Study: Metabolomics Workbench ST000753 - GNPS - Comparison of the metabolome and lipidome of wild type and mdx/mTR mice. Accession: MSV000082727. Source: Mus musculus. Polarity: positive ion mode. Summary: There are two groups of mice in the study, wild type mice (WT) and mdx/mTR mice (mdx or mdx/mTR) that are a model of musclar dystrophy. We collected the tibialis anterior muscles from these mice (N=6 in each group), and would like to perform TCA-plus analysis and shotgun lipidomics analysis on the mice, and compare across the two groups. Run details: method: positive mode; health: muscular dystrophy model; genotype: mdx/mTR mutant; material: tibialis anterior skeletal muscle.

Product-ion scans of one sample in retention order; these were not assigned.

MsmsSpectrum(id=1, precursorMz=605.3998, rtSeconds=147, msms=[(605.3947, 100), (603.3766, 1), (547.3791, 1), (547.3464, 16), (546.3820, 1), (545.2263, 2), (544.1876, 2), (488.2837, 6), (488.2609, 2), (487.2947, 2), (487.2607, 4), (466.2548, 1), (464.3415, 4), (327.2241, 48), (322.2159, 4), (321.2072, 4), (301.1404, 27), (59.0619, 1)])

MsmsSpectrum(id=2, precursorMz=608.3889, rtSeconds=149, msms=[(608.3902, 100), (591.3474, 2), (550.3870, 12), (550.3491, 1), (548.3491, 2), (546.3389, 1), (526.2913, 1), (525.3617, 1), (467.3617, 2), (467.3430, 1), (467.3226, 2), (465.2389, 2), (330.2969, 1), (313.2677, 3), (313.2392, 1), (313.1454, 5), (303.1505, 1), (184.0713, 16)])

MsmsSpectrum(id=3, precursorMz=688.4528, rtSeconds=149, msms=[(671.4674, 36), (653.4593, 100), (628.3303, 3), (547.3360, 2), (546.3550, 4), (503.3008, 3), (483.3640, 57), (465.3504, 3), (415.2313, 48), (397.2229, 53), (245.1389, 2), (227.1259, 26), (184.0714, 22), (171.0991, 8), (125.0940, 2)])

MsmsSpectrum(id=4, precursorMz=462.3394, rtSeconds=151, msms=[(462.3349, 34), (445.3435, 4), (445.3035, 7), (445.1350, 10), (445.1134, 4), (427.3054, 100), (427.2678, 3), (413.2941, 3), (403.2063, 4), (402.2161, 4), (381.3119, 3), (325.0406, 6), (285.2398, 38), (217.1101, 12), (211.1940, 3), (143.0714, 3), (115.0711, 5), (95.0888, 3)])

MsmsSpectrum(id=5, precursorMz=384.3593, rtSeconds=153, msms=[(367.3362, 22), (367.3146, 59), (367.2661, 28), (367.1862, 15), (352.2948, 6), (349.3114, 100), (331.3063, 6), (331.2898, 10), (321.3126, 11), (302.1484, 47), (301.1383, 11), (288.9255, 17), (149.1364, 7), (135.1152, 9), (133.1040, 10), (95.0882, 9), (88.1117, 9), (59.0633, 55)])

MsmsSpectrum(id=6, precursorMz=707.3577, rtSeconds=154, msms=[(707.3566, 100), (705.0963, 1), (690.4209, 1), (689.4700, 2), (689.4136, 1), (671.3146, 1), (660.3016, 1), (659.2864, 2), (656.7725, 2), (654.3254, 1), (647.2825, 1), (645.3234, 1), (637.3105, 4), (581.2448, 3), (429.2860, 1), (184.0656, 1), (71.0619, 18), (69.0491, 1)])

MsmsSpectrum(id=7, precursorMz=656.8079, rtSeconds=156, msms=[(656.8120, 28), (654.3297, 11), (648.2945, 3), (640.3362, 1), (640.3103, 3), (639.3110, 100), (638.3497, 1), (638.3159, 2), (637.3033, 80), (583.2482, 30), (582.2415, 7), (581.2425, 23), (527.1841, 6), (526.1757, 3), (525.1771, 6), (395.0902, 2), (393.0810, 3), (337.0243, 3)])

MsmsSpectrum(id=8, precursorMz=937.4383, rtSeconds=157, msms=[(937.4400, 100), (659.2877, 93), (301.1408, 39)])

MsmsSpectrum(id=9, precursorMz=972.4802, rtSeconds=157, msms=[(972.4802, 32), (655.3383, 1), (654.3318, 35), (638.3102, 4), (637.3049, 100), (581.2419, 12), (525.1769, 1)])

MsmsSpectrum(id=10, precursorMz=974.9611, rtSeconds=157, msms=[(974.9549, 98), (966.9513, 1), (966.4457, 5), (660.2971, 3), (660.2726, 1), (659.2865, 78), (656.3421, 2), (655.3458, 1), (654.3298, 23), (640.3145, 3), (639.3077, 5), (638.3007, 9), (637.3058, 100), (581.2437, 11)])

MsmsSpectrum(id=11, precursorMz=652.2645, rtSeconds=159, msms=[(644.3379, 1), (643.3380, 2), (637.3064, 4), (635.4072, 1), (635.3540, 1), (635.2913, 100), (592.1485, 2), (579.2314, 5), (361.1544, 2), (305.0924, 1), (185.0714, 1), (184.0729, 5)])

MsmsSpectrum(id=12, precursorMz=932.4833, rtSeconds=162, msms=[(932.4840, 17), (654.3304, 51), (637.3055, 100), (581.2450, 10), (279.1581, 1)])
